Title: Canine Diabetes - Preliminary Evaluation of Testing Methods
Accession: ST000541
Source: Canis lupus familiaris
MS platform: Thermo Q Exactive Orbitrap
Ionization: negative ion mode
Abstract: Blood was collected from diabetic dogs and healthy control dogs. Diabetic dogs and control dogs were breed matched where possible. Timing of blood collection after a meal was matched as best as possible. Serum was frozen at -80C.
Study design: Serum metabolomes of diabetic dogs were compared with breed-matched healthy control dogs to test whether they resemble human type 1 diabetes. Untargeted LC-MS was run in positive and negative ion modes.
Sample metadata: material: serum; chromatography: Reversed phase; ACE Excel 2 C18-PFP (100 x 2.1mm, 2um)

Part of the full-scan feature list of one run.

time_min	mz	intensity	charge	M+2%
0.70	432.8652	1.7e5	-	-
0.70	156.9755	1.2e5	-	-
0.70	85.0289	6.4e5	-	-
0.70	334.1260	3.9e5	-	-
0.70	161.9940	3.1e5	-	-
0.70	83.0133	3.0e5	-	-
0.70	634.5237	1.2e5	-	-
0.71	284.0984	5.5e5	-	-
0.71	176.0097	4.4e5	-	-
0.71	810.3923	4.1e5	-	-
0.71	100.0037	3.4e5	-	-
0.71	566.5823	1.9e5	-	-
0.71	170.8549	1.5e5	-	-
0.71	342.7333	6.1e5	-	-
0.71	400.6917	6.1e5	-	-
0.71	344.7306	5.7e5	-	-
0.71	618.5497	5.6e5	1	107
0.71	676.5071	5.5e5	-	-
0.71	792.4254	5.4e5	-	-
0.71	272.9921	5.1e5	-	-
0.71	506.6260	5.0e5	-	-
0.71	332.7509	5.0e5	-	-
0.71	622.5432	4.9e5	-	-
0.71	678.5062	4.6e5	-	-
0.71	680.5016	4.5e5	-	-
0.71	798.4152	4.4e5	-	-
0.71	518.6059	4.2e5	-	-
0.71	578.5629	4.2e5	-	-
0.71	448.6673	4.0e5	-	-
0.71	812.3944	3.8e5	-	-
0.71	622.7404	3.5e5	-	-
0.71	574.5677	3.4e5	-	-
0.71	458.6509	3.3e5	-	-
0.71	390.7090	3.3e5	-	-
0.71	616.5526	2.8e5	-	-
0.71	516.6090	2.8e5	-	-
0.71	462.6453	2.6e5	-	-
0.71	649.5252	2.4e5	1	-
0.71	346.7275	2.3e5	-	-
0.71	404.6858	2.3e5	-	-
0.71	398.6952	1.5e5	-	-
0.71	692.4829	1.2e5	-	-
0.71	124.9244	9.9e4	-	-
0.71	402.6894	3.8e5	-	-
0.71	340.7366	3.6e5	-	-
0.71	79.9565	3.2e5	-	-
0.71	140.8725	2.7e5	-	-
0.72	438.8492	5.5e5	-	-
0.72	415.7973	5.3e5	-	-
0.72	127.0513	5.2e5	-	-
0.72	254.0437	4.9e5	-	-
0.72	417.7936	4.4e5	-	-
0.72	496.8067	4.0e5	-	-
0.72	234.9989	4.0e5	-	-
0.72	552.7689	4.0e5	-	-
0.72	396.9210	3.9e5	-	-
0.72	413.8005	3.4e5	-	-
0.72	338.9631	6.4e5	-	-
0.72	156.8777	5.6e5	-	-
0.72	376.8962	5.6e5	-	-
0.72	330.9495	5.5e5	-	-
0.72	340.9603	5.2e5	-	-
0.72	434.8541	5.1e5	-	-
0.72	332.9474	4.6e5	-	-
0.72	398.9184	4.0e5	-	-
0.72	183.0357	3.9e5	-	-
0.72	492.8132	3.7e5	-	-
0.72	196.0145	3.7e5	-	-
0.72	328.9652	3.6e5	-	-
0.72	289.0199	2.1e5	-	-
0.72	122.9852	1.8e5	-	-
0.72	283.0009	6.4e5	-	-
0.72	233.0241	6.3e5	-	-
0.72	168.8574	6.1e5	-	-
0.72	166.8604	5.0e5	-	-
0.72	115.0399	4.2e5	-	-
0.72	380.8894	2.4e5	-	-
0.72	186.9885	5.5e5	-	-
0.72	353.0723	5.2e5	-	-
0.72	146.9936	5.2e5	-	-
0.72	231.0092	4.5e5	-	-
0.72	341.0154	4.4e5	-	-
0.72	185.0032	4.1e5	-	-
0.72	285.0536	3.3e5	-	-
0.72	271.0053	2.2e5	-	-
0.72	135.9931	1.7e5	-	-
0.73	375.0703	6.0e5	-	-
0.73	111.0085	5.1e5	-	-
0.73	150.0228	4.9e5	-	-
0.73	275.0535	4.6e5	-	-
0.73	237.0623	4.0e5	-	-
0.73	258.0393	2.6e5	-	-
0.73	146.0596	1.9e5	-	-
0.73	160.0379	6.1e5	-	-
0.73	233.0431	6.1e5	-	-
0.73	391.0653	4.8e5	-	-
0.73	132.0301	4.4e5	-	-
0.73	114.0320	1.8e5	-	-
0.73	261.0369	4.4e5	-	-
0.73	174.0166	4.2e5	-	-
0.73	170.9939	2.0e5	-	-
0.73	105.0190	1.9e5	-	-
0.74	205.0522	6.4e5	-	-
0.74	240.0330	4.9e5	-	-
0.74	235.0092	4.2e5	-	-
0.74	201.0345	4.1e5	-	-
0.74	286.0589	3.8e5	-	-
0.74	554.1576	2.1e5	-	-
0.74	243.0259	6.2e5	-	-
0.74	118.0271	5.2e5	-	-
0.74	160.0321	1.9e5	-	-
0.74	215.9514	1.7e5	-	-
0.75	455.0862	3.7e5	-	-
0.75	179.0120	1.8e5	-	-
0.75	162.0407	1.1e5	-	-
0.75	409.0799	3.7e5	-	-
0.75	128.0353	3.5e5	-	-
0.75	187.0374	1.8e5	-	-
0.75	167.9972	5.7e5	-	-
0.75	140.9862	3.3e5	-	-
0.76	242.0790	5.8e5	-	-
0.76	381.0846	3.8e5	-	-
0.76	225.9864	2.9e5	-	-
0.76	256.9660	3.5e5	-	-
0.76	351.0737	3.4e5	-	-
0.76	469.0812	3.2e5	-	-
0.76	265.0191	3.0e5	-	-
0.76	167.0122	2.9e5	-	-
0.76	84.9506	2.6e5	-	-
0.76	138.9708	6.1e5	-	-
0.76	250.0937	4.2e5	-	-
0.76	252.0659	3.4e5	-	-
0.76	170.9966	3.4e5	-	-
0.76	94.9804	3.1e5	-	-
0.76	275.0218	1.5e5	-	-
0.76	256.0597	6.4e5	-	-
0.76	156.8953	5.5e5	-	-
0.76	294.0694	5.0e5	-	-
0.76	227.0662	2.6e5	-	-
0.76	354.1516	2.2e5	-	-
0.77	201.9674	3.1e5	-	-
0.77	294.0512	3.0e5	-	-
0.77	126.9223	3.0e5	-	-
0.77	132.0860	2.3e5	-	-
0.77	297.0737	1.9e5	-	-
0.77	187.1199	1.1e5	-	-
0.77	81.9778	1.0e5	-	-
0.77	221.9974	6.4e5	-	-
0.77	307.1150	5.6e5	-	-
0.77	254.0139	4.3e5	-	-
0.77	172.0076	3.5e5	-	-
0.77	131.9985	2.9e5	-	-
0.77	117.9863	2.8e5	-	-
0.77	171.0412	2.5e5	-	-
0.77	172.0728	2.4e5	-	-
0.77	343.0898	2.4e5	-	-
0.77	305.0543	2.4e5	-	-
0.77	313.0412	2.3e5	-	-
0.77	100.9877	2.2e5	-	-
0.77	90.0274	1.8e5	-	-
0.77	204.9793	1.5e5	-	-
0.77	421.0349	9.2e4	-	-
0.77	158.8925	7.7e4	-	-
0.77	333.0589	4.1e5	-	-
0.77	166.0438	3.9e5	-	-
0.77	166.0347	3.5e5	-	-
0.77	256.0128	3.5e5	-	-
0.77	202.0118	3.4e5	-	-
0.77	292.0030	3.2e5	-	-
0.77	435.0440	2.9e5	-	-
0.77	144.8696	2.5e5	-	-
0.77	223.9944	2.1e5	-	-
0.77	196.0287	2.0e5	-	-
0.78	166.0176	3.3e5	-	-
0.78	136.8774	2.7e5	-	-
0.78	280.1037	2.5e5	-	-
0.78	116.0464	2.1e5	-	-
0.78	393.1195	2.1e5	-	-
0.78	182.9502	2.0e5	-	-
0.78	188.0248	2.0e5	-	-
0.78	218.0782	1.9e5	-	-
0.78	212.0239	1.4e5	-	-
0.78	178.8154	1.3e5	-	-
0.78	247.0406	1.3e5	-	-
0.78	294.0176	1.2e5	-	-
0.78	287.9911	5.9e5	-	-
0.78	290.0059	4.6e5	-	-
0.78	233.0106	3.7e5	-	-
0.78	278.0561	3.7e5	-	-
0.78	162.0488	3.5e5	-	-
0.78	335.0235	3.0e5	-	-
0.78	350.0902	2.8e5	-	-
0.78	349.1837	2.4e5	-	-
0.78	175.0850	2.4e5	-	-
0.78	371.1124	2.3e5	-	-
0.78	146.8667	2.2e5	-	-
0.78	300.0369	1.8e5	-	-
0.78	332.0653	1.6e5	-	-
0.78	253.0493	1.4e5	-	-
0.78	349.0943	1.3e5	-	-
